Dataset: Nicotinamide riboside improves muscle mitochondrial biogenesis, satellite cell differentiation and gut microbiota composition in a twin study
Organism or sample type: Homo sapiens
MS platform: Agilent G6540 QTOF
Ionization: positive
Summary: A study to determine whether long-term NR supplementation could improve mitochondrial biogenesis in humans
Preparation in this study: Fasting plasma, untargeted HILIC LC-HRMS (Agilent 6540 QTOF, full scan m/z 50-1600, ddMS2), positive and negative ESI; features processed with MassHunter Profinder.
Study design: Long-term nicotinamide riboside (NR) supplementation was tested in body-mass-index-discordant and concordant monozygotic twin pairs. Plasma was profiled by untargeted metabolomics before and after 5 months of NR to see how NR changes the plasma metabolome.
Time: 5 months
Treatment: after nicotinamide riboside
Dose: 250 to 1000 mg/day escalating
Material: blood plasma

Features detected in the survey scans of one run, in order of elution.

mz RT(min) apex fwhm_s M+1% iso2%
157.133 0.55 5.6e2 4 - -
226.160 0.56 1.9e3 10 - -
607.295 0.56 1.5e3 2 - -
1158.586 0.56 1.3e3 3 84 -
170.119 0.56 1.3e3 8 - -
239.081 0.56 1.2e3 4 - -
243.288 0.56 1.2e3 12 - -
571.459 0.56 1.2e3 10 - -
143.118 0.56 1.1e3 12 - -
242.220 0.56 9.4e2 3 - -
351.329 0.56 9.3e2 9 - -
239.147 0.56 9.3e2 4 - -
391.339 0.56 7.4e2 5 - -
601.475 0.56 7.2e2 6 - -
991.489 0.56 6.8e2 7 - -
356.191 0.57 1.4e3 7 - -
199.143 0.57 1.1e3 8 - -
372.348 0.57 9.5e2 5 - -
168.121 0.57 9.0e2 7 - -
346.131 0.57 8.9e2 7 - -
1086.534 0.57 7.3e2 6 - -
1230.606 0.57 7.2e2 2 - -
572.453 0.58 1.1e3 3 - -
1116.576 0.58 1.1e3 3 - -
984.496 0.58 1.0e3 4 - -
1288.646 0.58 9.5e2 3 84 -
372.277 0.58 8.6e2 6 - -
129.102 0.58 7.8e2 10 - -
1274.627 0.58 6.9e2 4 - -
194.118 0.59 1.5e3 34 - -
162.128 0.59 1.2e3 9 - -
869.435 0.59 1.1e3 4 - -
1418.714 0.59 8.6e2 2 - -
189.101 0.59 6.5e2 4 - -
688.519 0.59 5.2e2 4 - -
582.248 0.60 1.9e3 2 - -
222.144 0.60 1.5e3 2 - -
331.129 0.60 1.3e3 2 - -
451.425 0.60 1.3e3 3 - -
158.119 0.60 1.1e3 7 - -
